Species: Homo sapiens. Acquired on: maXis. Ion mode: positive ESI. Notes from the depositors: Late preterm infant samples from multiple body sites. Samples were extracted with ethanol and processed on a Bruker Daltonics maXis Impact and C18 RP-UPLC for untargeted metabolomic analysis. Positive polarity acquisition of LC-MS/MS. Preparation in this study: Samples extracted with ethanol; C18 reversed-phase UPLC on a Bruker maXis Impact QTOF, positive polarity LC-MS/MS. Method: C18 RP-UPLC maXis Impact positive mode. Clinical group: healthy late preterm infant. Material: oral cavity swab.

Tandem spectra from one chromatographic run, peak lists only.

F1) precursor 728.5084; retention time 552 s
Mz: [728.5083, 726.8465, 726.5064, 726.1767, 725.8430, 725.5034, 724.9731, 680.4682, 679.4678, 621.4223, 563.3854, 505.3380, 447.2988, 389.2560, 371.2432, 313.2020, 233.1770, 215.1479, 186.1261, 184.0760, 175.1356, 117.0926]
rel: [100, 2, 2, 7, 10, 10, 3, 1, 2, 2, 2, 2, 3, 3, 1, 1, 2, 1, 3, 2, 3, 4]

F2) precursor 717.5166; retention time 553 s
Mz: [679.4699, 621.4297, 564.3801, 563.3859, 506.3441, 505.3397, 448.3030, 447.2990, 389.2579, 371.2445, 331.2107, 313.2037, 291.2209, 255.1594, 233.1762, 186.1286, 175.1356, 157.1247, 157.1039, 117.0917, 115.0770, 108.0878]
rel: [46, 40, 20, 56, 21, 69, 19, 81, 86, 28, 29, 34, 18, 27, 39, 36, 100, 25, 30, 97, 26, 19]

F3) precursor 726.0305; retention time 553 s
Mz: [724.4762, 724.4095, 723.3997, 679.4704, 621.4256, 563.3839, 561.3675, 505.3411, 496.3294, 447.3000, 389.2575, 331.2138, 313.2037, 233.1760, 206.1413, 186.1267, 175.1354, 157.1054, 117.0926, 115.0767, 99.0825, 81.0332]
rel: [60, 25, 56, 41, 71, 50, 22, 84, 22, 93, 59, 46, 26, 36, 21, 33, 95, 43, 100, 25, 26, 22]

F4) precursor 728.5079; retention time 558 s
Mz: [728.5083, 726.8516, 726.5100, 726.1752, 725.8453, 725.5097, 679.4683, 621.4227, 564.3859, 563.3832, 505.3432, 447.2990, 389.2547, 337.1076, 331.2124, 233.1755, 186.1267, 184.0754, 175.1359, 157.1069, 117.0928, 115.0770]
rel: [100, 2, 4, 7, 10, 9, 2, 2, 1, 4, 3, 3, 3, 3, 1, 1, 3, 1, 2, 2, 3, 2]

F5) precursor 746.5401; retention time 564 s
Mz: [738.5146, 737.5119, 679.4658, 622.4302, 621.4287, 564.3838, 563.3836, 505.3416, 448.3027, 447.3020, 389.2567, 371.2432, 331.2106, 233.1770, 186.1242, 175.1362, 157.1236, 157.1080, 117.0923, 115.0774, 108.0873, 99.0812]
rel: [15, 33, 36, 17, 52, 16, 55, 72, 27, 61, 62, 16, 18, 39, 19, 83, 29, 20, 100, 17, 24, 18]

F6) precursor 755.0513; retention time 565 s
Mz: [738.5145, 737.5110, 679.4663, 622.4288, 621.4265, 563.3857, 505.3417, 448.3080, 447.2979, 389.2559, 331.2121, 291.2198, 233.1783, 215.1475, 186.1261, 184.0758, 175.1353, 157.1239, 157.1047, 117.0927, 115.0769, 99.0815]
rel: [25, 46, 56, 29, 65, 63, 68, 33, 96, 73, 30, 29, 59, 37, 65, 100, 98, 45, 44, 94, 26, 35]

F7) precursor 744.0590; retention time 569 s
Mz: [737.5098, 679.4707, 621.4257, 563.3846, 506.3439, 505.3407, 503.3262, 448.2997, 447.2991, 445.2809, 389.2550, 387.2408, 331.2129, 313.2022, 233.1775, 186.1262, 175.1351, 157.1237, 157.1048, 117.0922, 115.0768, 99.0813]
rel: [39, 35, 65, 61, 21, 76, 28, 21, 79, 30, 80, 32, 38, 21, 46, 28, 74, 35, 29, 100, 92, 29]

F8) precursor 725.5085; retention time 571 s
Mz: [725.5056, 679.4642, 621.4256, 563.3893, 525.8606, 525.3631, 505.3398, 496.8356, 496.3418, 467.3157, 447.2958, 438.7988, 438.2967, 409.2691, 389.2550, 380.7525, 380.2523, 365.1407, 351.2321, 331.2072, 175.1345, 117.0922]
rel: [100, 6, 7, 7, 6, 6, 7, 4, 8, 8, 8, 4, 11, 7, 10, 4, 7, 4, 4, 3, 6, 9]

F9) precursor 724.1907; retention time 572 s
Mz: [721.9935, 720.9943, 720.4855, 679.4652, 621.4257, 563.3834, 554.3840, 505.3417, 496.8338, 496.3377, 467.8176, 467.3124, 447.2961, 438.2903, 409.2723, 389.2581, 380.2436, 351.2314, 186.1264, 175.1358, 117.0921, 99.0823]
rel: [35, 100, 50, 40, 54, 47, 38, 62, 34, 45, 38, 53, 65, 59, 79, 41, 45, 33, 40, 45, 80, 38]

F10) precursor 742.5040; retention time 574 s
Mz: [742.5037, 737.5027, 719.4935, 679.4525, 563.3828, 505.3387, 475.2924, 447.2961, 445.2801, 417.2585, 389.2526, 387.2326, 359.2087, 337.1068, 261.1689, 200.1226, 184.0752, 175.1352, 157.1233, 117.0919, 115.0776, 87.0447]
rel: [100, 2, 2, 2, 2, 4, 2, 3, 3, 1, 2, 1, 2, 4, 2, 4, 2, 2, 2, 3, 4, 4]

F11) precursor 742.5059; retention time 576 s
Mz: [742.5049, 739.5704, 737.5097, 719.9954, 719.5040, 680.4643, 679.4653, 563.3900, 475.2934, 447.2922, 417.2460, 389.2563, 337.1141, 233.1816, 203.1299, 200.1223, 184.0763, 175.1362, 117.0932, 115.0772, 99.0815, 87.0456]
rel: [100, 3, 4, 3, 3, 2, 3, 2, 2, 2, 3, 3, 5, 3, 3, 2, 4, 3, 5, 4, 3, 3]

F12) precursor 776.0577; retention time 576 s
Mz: [738.5049, 737.5067, 679.4620, 622.4268, 621.4230, 564.3895, 563.3811, 505.3426, 447.2983, 389.2554, 337.1093, 331.2137, 313.2042, 233.1792, 186.1255, 175.1355, 157.1228, 157.1048, 117.0926, 115.0766, 108.0881, 99.0821]
rel: [17, 28, 41, 18, 51, 16, 53, 66, 90, 48, 17, 23, 22, 26, 34, 67, 25, 21, 100, 27, 25, 30]

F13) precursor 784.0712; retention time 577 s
Mz: [737.5106, 679.4672, 621.4240, 564.3862, 563.3812, 506.3470, 505.3412, 447.2975, 389.2542, 331.2140, 313.2027, 233.1778, 215.1481, 186.1263, 184.0763, 175.1357, 157.1237, 157.1045, 117.0920, 115.0766, 108.0867, 99.0810]
rel: [38, 55, 67, 24, 67, 26, 75, 92, 74, 28, 27, 55, 27, 58, 76, 91, 44, 33, 100, 35, 30, 30]

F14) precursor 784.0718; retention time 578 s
Mz: [737.5128, 680.4686, 679.4653, 621.4253, 563.3831, 506.3453, 505.3384, 448.3001, 447.2978, 389.2546, 331.2114, 313.2023, 233.1762, 215.1479, 186.1262, 184.0758, 175.1352, 157.1232, 157.1070, 117.0918, 115.0753, 99.0821]
rel: [50, 23, 56, 61, 75, 25, 81, 28, 92, 72, 30, 26, 52, 28, 47, 64, 90, 36, 32, 100, 28, 43]

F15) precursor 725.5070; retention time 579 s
Mz: [725.5067, 680.4729, 679.4744, 621.4232, 563.3854, 554.3773, 525.3619, 505.3431, 496.8358, 496.3341, 467.3118, 447.2977, 438.2947, 409.2718, 389.2571, 380.2515, 337.1073, 233.1791, 186.1287, 175.1345, 157.1035, 117.0917]
rel: [100, 3, 6, 5, 6, 4, 4, 9, 3, 8, 8, 6, 8, 6, 6, 4, 3, 4, 3, 7, 3, 6]

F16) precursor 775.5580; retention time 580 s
Mz: [737.5107, 679.4679, 621.4245, 564.3871, 563.3817, 561.3668, 505.3403, 503.3258, 448.3036, 447.2981, 390.2587, 389.2554, 331.2129, 313.2025, 233.1772, 186.1269, 175.1349, 157.1235, 157.1064, 117.0927, 115.0768, 99.0820]
rel: [46, 50, 53, 25, 66, 22, 64, 20, 23, 80, 21, 72, 28, 30, 46, 33, 66, 36, 32, 100, 41, 23]

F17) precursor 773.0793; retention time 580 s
Mz: [738.5124, 737.5095, 679.4672, 621.4235, 564.3883, 563.3831, 506.3426, 505.3417, 503.3235, 447.2979, 445.2822, 389.2560, 331.2142, 313.2021, 233.1783, 186.1266, 175.1355, 157.1238, 157.1062, 117.0924, 115.0761, 99.0817]
rel: [20, 45, 52, 56, 21, 72, 20, 69, 22, 95, 27, 79, 24, 27, 36, 29, 81, 45, 27, 100, 60, 32]

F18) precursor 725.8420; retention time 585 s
Mz: [725.8407, 679.4691, 621.4253, 563.3829, 525.8547, 525.3557, 505.3412, 496.8369, 496.3367, 467.3142, 447.2983, 438.7941, 438.2952, 409.2647, 389.2568, 380.2487, 351.2292, 313.2036, 186.1251, 175.1363, 157.1062, 117.0918]
rel: [100, 8, 4, 5, 3, 5, 4, 3, 4, 4, 5, 3, 8, 5, 4, 3, 4, 3, 3, 6, 3, 6]

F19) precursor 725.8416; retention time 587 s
Mz: [725.8391, 679.4675, 621.4225, 583.3997, 554.3810, 525.3571, 505.3403, 496.3347, 467.8192, 467.3146, 447.2959, 438.2936, 409.7700, 409.2724, 389.2543, 380.2475, 351.2271, 233.1776, 186.1269, 175.1351, 157.1063, 117.0926]
rel: [100, 6, 5, 3, 5, 5, 4, 6, 3, 8, 7, 5, 3, 4, 5, 5, 3, 3, 3, 6, 4, 4]

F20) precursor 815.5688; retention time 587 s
Mz: [815.5701, 795.5526, 737.5075, 680.4671, 679.4669, 622.4261, 621.4242, 564.3826, 563.3802, 505.3387, 448.3015, 447.2968, 389.2531, 337.1063, 331.2187, 233.1787, 186.1268, 184.0763, 175.1358, 157.1230, 157.1045, 117.0907]
rel: [100, 3, 2, 2, 4, 2, 4, 2, 5, 4, 1, 6, 4, 2, 2, 3, 3, 2, 4, 2, 3, 4]

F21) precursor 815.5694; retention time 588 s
Mz: [815.5691, 795.5492, 737.5060, 680.4719, 679.4704, 621.4241, 564.3848, 563.3829, 505.3369, 447.2973, 389.2559, 337.1099, 331.2144, 273.1896, 233.1775, 215.1470, 186.1262, 175.1346, 157.1214, 157.1059, 117.0925, 99.0806]
rel: [100, 2, 2, 2, 3, 4, 2, 3, 4, 5, 4, 1, 2, 2, 3, 2, 4, 3, 2, 2, 4, 2]

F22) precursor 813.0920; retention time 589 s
Mz: [795.5535, 737.5103, 680.4686, 679.4650, 622.4257, 621.4238, 564.3857, 563.3815, 505.3380, 447.2961, 389.2545, 337.1072, 331.2103, 233.1758, 215.1477, 186.1256, 175.1344, 157.1230, 157.1066, 117.0926, 115.0765, 99.0827]
rel: [43, 74, 27, 81, 28, 84, 27, 88, 80, 99, 84, 28, 37, 47, 26, 98, 88, 41, 51, 100, 40, 37]

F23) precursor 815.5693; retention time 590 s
Mz: [815.5699, 795.5470, 737.5106, 680.4686, 679.4679, 621.4244, 564.3817, 563.3817, 505.3391, 447.2978, 389.2552, 331.2135, 313.2019, 273.1885, 233.1777, 215.1474, 186.1257, 175.1348, 157.1224, 157.1061, 117.0920, 99.0811]
rel: [100, 2, 3, 2, 4, 5, 1, 4, 5, 4, 4, 2, 1, 1, 2, 1, 3, 4, 2, 2, 4, 1]

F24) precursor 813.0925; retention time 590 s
Mz: [795.5483, 738.5110, 737.5105, 680.4711, 679.4665, 622.4241, 621.4243, 564.3859, 563.3815, 505.3390, 448.2995, 447.2981, 389.2549, 331.2139, 233.1780, 215.1483, 186.1263, 175.1344, 157.1228, 157.1064, 117.0927, 115.0765]
rel: [39, 22, 54, 24, 72, 33, 83, 27, 78, 98, 23, 100, 81, 28, 50, 32, 64, 80, 49, 57, 88, 35]

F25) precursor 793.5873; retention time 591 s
Mz: [583.4023, 525.3586, 496.3386, 467.8160, 467.3158, 447.2958, 438.2937, 425.3144, 409.2707, 367.2731, 291.2213, 233.1772, 176.1383, 175.1344, 166.1289, 157.1246, 137.1078, 117.0924, 115.0767, 108.0870, 99.0813, 87.0457]
rel: [10, 13, 11, 10, 18, 13, 12, 13, 11, 12, 18, 48, 11, 100, 21, 49, 25, 97, 54, 79, 31, 30]

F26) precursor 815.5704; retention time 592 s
Mz: [815.5704, 795.5532, 737.5079, 680.4721, 679.4658, 622.4265, 621.4227, 564.3823, 563.3834, 506.3452, 505.3403, 447.2976, 389.2549, 331.2144, 313.2032, 233.1786, 215.1481, 186.1268, 175.1349, 157.1236, 157.1051, 117.0920]
rel: [100, 2, 3, 2, 3, 1, 4, 1, 4, 1, 5, 4, 4, 2, 1, 2, 2, 3, 3, 2, 2, 3]

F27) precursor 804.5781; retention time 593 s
Mz: [802.8953, 795.5504, 737.5081, 679.4659, 622.4269, 621.4246, 563.3804, 506.3412, 505.3395, 447.2974, 389.2541, 331.2138, 313.2026, 233.1772, 186.1257, 175.1352, 157.1237, 157.1059, 117.0923, 115.0761, 99.0811, 87.0454]
rel: [72, 32, 43, 55, 22, 61, 70, 23, 80, 87, 68, 25, 22, 51, 33, 72, 42, 34, 100, 56, 35, 23]

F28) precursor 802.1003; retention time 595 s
Mz: [800.5434, 795.5519, 737.5071, 679.4641, 621.4232, 619.4065, 563.3813, 505.3402, 503.3251, 447.2983, 445.2829, 389.2546, 331.2141, 313.2001, 233.1758, 186.1266, 175.1356, 157.1232, 157.1065, 117.0921, 115.0760, 99.0813]
rel: [100, 26, 34, 30, 41, 12, 35, 46, 12, 47, 12, 38, 17, 14, 20, 20, 41, 22, 15, 54, 28, 16]

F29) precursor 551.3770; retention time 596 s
Mz: [551.3771, 505.3376, 493.9991, 447.2982, 365.1486, 337.1039, 249.0657, 247.0463, 232.1173, 209.0363, 207.0229, 175.0671, 174.0762, 154.0569]
rel: [100, 11, 10, 12, 15, 15, 9, 15, 8, 8, 8, 9, 18, 8]

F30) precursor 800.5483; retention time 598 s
Mz: [800.5475, 795.5476, 737.5078, 679.4631, 621.4243, 563.3835, 554.3768, 525.3582, 505.3397, 496.3346, 467.8132, 467.3183, 447.2978, 438.2898, 389.2584, 233.1760, 175.1344, 157.1221, 117.0927, 115.0759, 99.0819, 87.0455]
rel: [100, 8, 10, 10, 10, 11, 8, 8, 10, 7, 6, 7, 11, 11, 7, 8, 12, 7, 19, 9, 9, 8]

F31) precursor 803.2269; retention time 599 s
Mz: [803.2300, 801.5460, 801.0469, 800.5457, 795.5521, 737.5095, 679.4633, 621.4232, 563.3815, 525.3547, 505.3387, 496.3358, 467.3148, 447.2976, 438.2915, 409.2741, 389.2552, 233.1764, 175.1352, 157.1228, 117.0915, 115.0762]
rel: [100, 46, 89, 97, 8, 10, 11, 9, 9, 9, 12, 9, 8, 14, 8, 8, 10, 11, 18, 9, 22, 9]

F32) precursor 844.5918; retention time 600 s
Mz: [844.5908, 795.5381, 738.5070, 737.5063, 680.4771, 679.4642, 621.4255, 563.3834, 505.3366, 447.2960, 389.2551, 371.2392, 365.1399, 337.1071, 233.1765, 215.1493, 186.1256, 175.1351, 157.1220, 157.1054, 117.0924, 99.0819]
rel: [100, 2, 2, 3, 2, 5, 5, 5, 3, 4, 5, 2, 2, 2, 2, 3, 3, 4, 2, 2, 4, 2]

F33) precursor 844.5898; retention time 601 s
Mz: [844.5897, 795.5472, 738.5081, 737.5084, 679.4648, 622.4251, 621.4227, 564.3857, 563.3815, 505.3374, 447.2968, 389.2540, 313.2026, 233.1758, 215.1475, 186.1254, 175.1355, 157.1251, 157.1068, 117.0918, 115.0771, 99.0815]
rel: [100, 3, 1, 4, 4, 2, 4, 1, 5, 5, 4, 4, 1, 2, 2, 3, 4, 3, 2, 5, 2, 2]

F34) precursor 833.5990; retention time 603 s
Mz: [795.5502, 738.5137, 737.5093, 679.4669, 622.4289, 621.4222, 563.3818, 505.3383, 448.3009, 447.2978, 445.2814, 389.2549, 331.2122, 313.2001, 233.1777, 186.1263, 175.1349, 157.1236, 157.1062, 117.0921, 115.0766, 99.0818]
rel: [36, 23, 50, 45, 20, 67, 52, 74, 19, 76, 19, 53, 22, 21, 42, 35, 77, 54, 21, 100, 46, 33]

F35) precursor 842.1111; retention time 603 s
Mz: [795.5533, 738.5132, 737.5066, 680.4702, 679.4657, 621.4233, 564.3815, 563.3817, 506.3438, 505.3371, 447.2953, 389.2537, 331.2101, 233.1768, 215.1476, 186.1258, 175.1349, 157.1216, 157.1075, 117.0925, 115.0765, 99.0809]
rel: [49, 38, 59, 38, 77, 90, 34, 100, 36, 86, 86, 70, 29, 53, 32, 58, 72, 52, 49, 84, 47, 37]

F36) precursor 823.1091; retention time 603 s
Mz: [425.3145, 367.2729, 337.1106, 309.2294, 291.2191, 251.1891, 233.1774, 231.1625, 215.1648, 176.1385, 175.1348, 173.1204, 166.1292, 157.1246, 137.1076, 117.0921, 115.0765, 108.0873, 101.0976, 99.0803, 87.0449, 79.0657]
rel: [13, 16, 7, 12, 17, 7, 45, 9, 7, 10, 94, 7, 26, 48, 32, 100, 46, 83, 11, 29, 36, 12]

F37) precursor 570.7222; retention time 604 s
Mz: [570.7243, 564.3918, 563.3840, 539.2766, 481.2371, 447.2955, 389.2536, 365.1443, 337.1093, 262.1320, 261.1345, 249.0661, 247.0514, 232.1143, 209.0310, 204.0936, 203.0951, 175.0724, 174.0736, 155.0796, 154.0592, 99.0833]
rel: [100, 3, 5, 3, 3, 5, 5, 6, 6, 3, 4, 6, 5, 8, 6, 3, 11, 3, 12, 4, 5, 4]

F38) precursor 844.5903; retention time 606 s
Mz: [844.5898, 795.5515, 738.5093, 737.5110, 680.4691, 679.4645, 622.4291, 621.4241, 564.3854, 563.3805, 505.3390, 447.2970, 389.2549, 233.1770, 215.1478, 186.1259, 175.1337, 157.1238, 157.1045, 117.0925, 115.0768, 99.0818]
rel: [100, 3, 1, 4, 1, 4, 2, 5, 1, 5, 5, 5, 4, 2, 1, 3, 3, 2, 2, 4, 2, 1]

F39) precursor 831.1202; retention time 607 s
Mz: [829.5687, 795.5494, 738.5123, 737.5081, 679.4676, 622.4258, 621.4235, 563.3806, 505.3384, 447.2976, 445.2826, 389.2539, 331.2104, 313.2012, 233.1777, 186.1254, 175.1347, 157.1238, 157.1062, 117.0919, 115.0761, 99.0813]
rel: [100, 31, 15, 38, 45, 15, 44, 52, 47, 63, 17, 52, 22, 16, 35, 23, 65, 38, 23, 75, 33, 21]

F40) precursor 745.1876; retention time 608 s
Mz: [745.1860, 737.5013, 679.4659, 621.4218, 583.3983, 505.3362, 496.3361, 467.3124, 447.2982, 438.7935, 438.2892, 409.2715, 389.2502, 380.2518, 351.2256, 337.1090, 233.1777, 186.1249, 175.1335, 117.0924, 115.0779, 99.0813]
rel: [100, 10, 7, 7, 4, 5, 8, 14, 9, 5, 7, 7, 7, 4, 5, 5, 4, 6, 5, 12, 4, 4]

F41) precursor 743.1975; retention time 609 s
Mz: [737.5093, 679.4639, 621.4290, 583.4001, 563.3850, 554.3763, 525.3542, 505.3411, 496.8390, 496.3360, 467.3105, 447.2958, 438.7969, 438.2899, 409.7709, 409.2725, 389.2548, 380.2478, 337.1103, 186.1265, 175.1355, 117.0921]
rel: [70, 54, 55, 39, 44, 39, 45, 63, 41, 100, 52, 85, 51, 57, 40, 51, 68, 39, 42, 39, 82, 47]

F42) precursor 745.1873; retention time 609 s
Mz: [745.1861, 738.5124, 737.5083, 679.4669, 621.4268, 554.3764, 525.3546, 505.3385, 496.8323, 496.3371, 467.8192, 467.3158, 447.2965, 438.7941, 438.2901, 409.2695, 389.2554, 380.2488, 186.1264, 175.1344, 117.0916, 99.0820]
rel: [100, 4, 7, 7, 4, 4, 8, 5, 4, 5, 5, 5, 5, 4, 5, 7, 5, 6, 5, 4, 10, 4]

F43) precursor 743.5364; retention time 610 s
Mz: [737.5086, 679.4639, 621.4255, 563.3816, 525.3546, 505.3414, 496.8353, 496.3371, 467.8167, 467.3138, 447.2967, 438.7946, 438.2941, 409.7738, 409.2742, 389.2516, 380.2503, 371.2426, 337.1073, 186.1271, 175.1362, 117.0914]
rel: [85, 81, 64, 74, 72, 77, 68, 51, 51, 92, 71, 52, 79, 48, 56, 59, 76, 50, 53, 50, 100, 72]

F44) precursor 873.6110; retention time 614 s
Mz: [873.6107, 853.5884, 795.5471, 738.5118, 737.5082, 680.4708, 679.4641, 621.4268, 564.3840, 563.3777, 505.3398, 447.2958, 389.2553, 244.1688, 233.1776, 186.1251, 175.1355, 157.1235, 157.1044, 117.0916, 115.0768, 99.0822]
rel: [100, 2, 4, 2, 5, 2, 7, 6, 2, 5, 6, 5, 4, 2, 3, 4, 4, 3, 2, 5, 3, 2]

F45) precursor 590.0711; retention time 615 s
Mz: [590.0710, 587.5558, 563.3826, 539.2775, 505.3457, 467.3095, 447.2969, 409.2688, 389.2592, 380.2468, 371.2425, 365.1486, 331.2161, 313.2033, 307.1127, 261.1374, 249.0659, 232.1154, 203.0966, 175.0721, 174.0741, 155.0821]
rel: [100, 4, 4, 3, 3, 2, 5, 2, 3, 2, 3, 2, 2, 3, 3, 3, 4, 5, 5, 3, 7, 4]

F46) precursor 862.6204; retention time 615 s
Mz: [859.5933, 859.0923, 795.5458, 738.5131, 737.5028, 679.4660, 621.4207, 563.3821, 505.3388, 448.3004, 447.2941, 389.2547, 331.2104, 313.2010, 233.1761, 186.1260, 175.1333, 157.1228, 157.1069, 117.0910, 115.0764, 99.0820]
rel: [30, 38, 36, 25, 58, 56, 58, 70, 83, 27, 83, 55, 28, 30, 58, 59, 98, 70, 43, 100, 68, 40]

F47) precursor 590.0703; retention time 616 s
Mz: [590.0710, 563.3824, 505.3342, 447.2966, 423.1891, 389.2548, 365.1480, 307.1046, 261.1354, 251.0602, 249.0652, 247.0478, 232.1152, 209.0313, 204.0908, 203.0948, 175.1340, 175.0693, 174.0742, 155.0793, 117.0920, 115.0752]
rel: [100, 6, 3, 6, 3, 4, 2, 3, 3, 2, 5, 3, 6, 2, 2, 7, 2, 4, 10, 3, 3, 2]

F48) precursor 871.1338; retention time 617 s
Mz: [853.5919, 795.5523, 738.5095, 737.5070, 679.4658, 622.4241, 621.4224, 563.3820, 506.3440, 505.3384, 447.2966, 389.2524, 331.2138, 233.1767, 215.1474, 186.1268, 175.1353, 157.1245, 157.1055, 117.0924, 115.0766, 99.0808]
rel: [43, 57, 39, 69, 85, 40, 88, 78, 33, 87, 100, 54, 30, 61, 47, 71, 77, 56, 46, 78, 35, 30]

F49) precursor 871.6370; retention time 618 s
Mz: [796.5549, 795.5499, 738.5085, 737.5089, 679.4639, 622.4278, 621.4230, 564.3815, 563.3792, 505.3374, 447.2952, 389.2535, 244.1683, 233.1767, 215.1471, 186.1263, 175.1345, 157.1239, 157.1075, 117.0919, 115.0767, 99.0817]
rel: [28, 55, 29, 73, 88, 38, 92, 31, 100, 85, 84, 63, 34, 55, 29, 57, 86, 60, 29, 97, 30, 35]

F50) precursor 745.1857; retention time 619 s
Mz: [745.1866, 737.5108, 679.4609, 621.4209, 563.3839, 554.3761, 525.3559, 505.3394, 496.8383, 496.3329, 467.8147, 467.3127, 447.2960, 438.7927, 438.2948, 409.2712, 389.2553, 380.2498, 186.1252, 175.1330, 157.1224, 117.0915]
rel: [100, 6, 4, 5, 6, 6, 5, 7, 4, 7, 4, 7, 7, 4, 8, 7, 5, 4, 4, 4, 4, 7]

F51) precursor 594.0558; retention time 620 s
Mz: [591.7380, 591.4068, 591.0752, 590.7393, 590.4102, 564.3926, 563.3817, 539.2736, 505.3407, 447.2976, 423.1928, 389.2512, 365.1458, 307.1009, 305.0911, 251.0599, 249.0647, 247.0502, 232.1160, 209.0365, 203.0928, 174.0729]
rel: [8, 16, 62, 100, 45, 8, 12, 10, 14, 11, 9, 12, 10, 8, 8, 9, 27, 16, 16, 11, 16, 34]

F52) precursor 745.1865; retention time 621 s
Mz: [745.1863, 737.5107, 679.4619, 621.4245, 563.3807, 554.8814, 525.3550, 505.3379, 496.8366, 496.3323, 467.8171, 467.3130, 447.2964, 438.7967, 438.2934, 409.2709, 389.2552, 380.2487, 313.2023, 186.1266, 175.1356, 117.0917]
rel: [100, 7, 6, 5, 5, 4, 5, 5, 4, 7, 4, 7, 9, 5, 8, 8, 4, 5, 5, 4, 4, 7]

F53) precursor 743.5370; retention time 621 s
Mz: [737.5089, 679.4627, 621.4236, 563.3799, 525.8587, 525.3539, 505.3361, 496.8376, 496.3348, 467.3144, 447.2981, 438.7933, 438.2920, 409.7713, 409.2711, 389.2523, 380.2487, 233.1788, 186.1274, 175.1337, 157.1227, 117.0927]
rel: [75, 63, 67, 68, 45, 76, 61, 59, 100, 90, 83, 39, 97, 36, 98, 63, 55, 36, 35, 64, 44, 90]

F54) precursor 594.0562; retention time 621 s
Mz: [591.7407, 591.4118, 591.0767, 590.7399, 590.4043, 563.3863, 539.2750, 505.3374, 481.2313, 447.2913, 423.1892, 365.1463, 307.1104, 305.0908, 251.0568, 249.0635, 247.0510, 211.0278, 209.0315, 203.0970, 191.0215, 174.0738]
rel: [8, 17, 44, 100, 32, 12, 7, 12, 9, 9, 10, 18, 7, 11, 8, 23, 12, 7, 16, 10, 7, 16]

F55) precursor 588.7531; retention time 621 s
Mz: [563.3796, 539.2755, 525.3577, 505.3417, 496.3336, 448.2951, 447.2965, 429.2851, 409.2679, 389.2510, 380.2516, 365.1467, 351.2273, 249.0623, 232.1154, 209.0365, 204.0936, 203.0963, 175.1353, 175.0705, 174.0734, 155.0795]
rel: [33, 27, 32, 41, 29, 26, 49, 24, 31, 62, 26, 45, 30, 83, 55, 26, 37, 52, 37, 26, 100, 25]

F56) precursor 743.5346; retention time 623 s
Mz: [737.5062, 679.4646, 621.4240, 583.3998, 563.3808, 554.3782, 525.8598, 525.3547, 505.3409, 496.8354, 496.3331, 467.8147, 467.3106, 447.2974, 438.7930, 438.2918, 409.2692, 389.2542, 380.2508, 186.1256, 175.1341, 117.0919]
rel: [84, 100, 56, 44, 62, 66, 46, 81, 59, 53, 78, 52, 72, 84, 39, 97, 74, 86, 68, 62, 88, 95]

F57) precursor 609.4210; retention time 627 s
Mz: [609.4185, 563.3786, 505.3395, 481.2319, 467.3167, 447.2967, 438.2941, 423.1870, 409.2755, 389.2500, 380.2502, 365.1457, 313.2014, 307.1062, 249.0649, 247.0495, 232.1155, 203.0954, 174.0739, 155.0810, 117.0918, 115.0759]
rel: [100, 4, 5, 2, 3, 6, 3, 2, 2, 5, 4, 3, 2, 3, 5, 2, 4, 6, 4, 2, 3, 2]

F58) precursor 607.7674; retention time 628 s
Mz: [605.4276, 563.3793, 506.3444, 505.3407, 496.3342, 467.3096, 448.2973, 447.2965, 438.7986, 438.2905, 389.2532, 380.2466, 313.2016, 249.0644, 232.1163, 203.0955, 175.1355, 175.0723, 174.0726, 157.1057, 155.0791, 117.0922]
rel: [24, 63, 28, 69, 35, 48, 32, 100, 26, 51, 64, 47, 33, 25, 39, 49, 30, 28, 66, 31, 32, 45]

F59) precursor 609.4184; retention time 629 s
Mz: [609.4177, 563.3824, 505.3410, 496.3336, 481.2326, 467.3152, 447.2989, 438.2924, 409.2738, 389.2514, 365.1512, 331.2124, 313.1996, 261.1351, 249.0630, 247.0500, 232.1156, 209.0360, 203.0945, 174.0744, 155.0807, 117.0923]
rel: [100, 5, 5, 2, 2, 2, 7, 3, 2, 6, 2, 2, 2, 3, 3, 2, 3, 2, 5, 3, 3, 4]

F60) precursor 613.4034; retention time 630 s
Mz: [611.0912, 610.7571, 610.4213, 610.0861, 609.7513, 563.3804, 539.2723, 505.3354, 481.2331, 447.2969, 423.1898, 365.1513, 307.1065, 261.1373, 249.0670, 247.0512, 232.1148, 209.0329, 207.0177, 203.0948, 175.0710, 174.0738]
rel: [6, 18, 78, 100, 50, 9, 6, 9, 6, 10, 9, 7, 8, 6, 11, 8, 8, 8, 6, 8, 6, 14]

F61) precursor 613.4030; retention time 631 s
Mz: [611.0867, 610.7566, 610.4206, 610.0881, 609.7520, 609.4175, 597.3217, 563.3829, 505.3336, 423.1894, 389.2542, 365.1502, 307.1049, 251.0640, 249.0650, 247.0501, 232.1167, 209.0319, 203.0947, 175.0715, 174.0743, 155.0807]
rel: [5, 23, 53, 100, 44, 6, 5, 7, 6, 6, 5, 8, 8, 6, 11, 8, 5, 9, 8, 6, 14, 5]

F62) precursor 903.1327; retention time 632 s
Mz: [903.1334, 901.6295, 853.5920, 795.5507, 738.5150, 737.5029, 680.4666, 679.4633, 622.4255, 621.4185, 563.3777, 505.3381, 447.2945, 389.2560, 233.1775, 215.1477, 186.1267, 175.1343, 157.1228, 157.1057, 117.0913, 99.0820]
rel: [100, 4, 4, 5, 2, 4, 3, 6, 3, 6, 6, 6, 6, 5, 3, 3, 6, 4, 4, 4, 5, 2]

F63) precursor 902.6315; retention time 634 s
Mz: [902.6315, 853.5931, 795.5508, 738.5096, 737.5089, 680.4672, 679.4634, 621.4220, 563.3827, 505.3374, 447.2980, 389.2534, 273.1923, 233.1781, 215.1460, 186.1251, 175.1348, 157.1223, 157.1056, 117.0917, 99.0813, 87.0463]
rel: [100, 3, 5, 3, 7, 2, 7, 7, 7, 7, 5, 6, 2, 2, 3, 4, 5, 3, 3, 7, 4, 2]
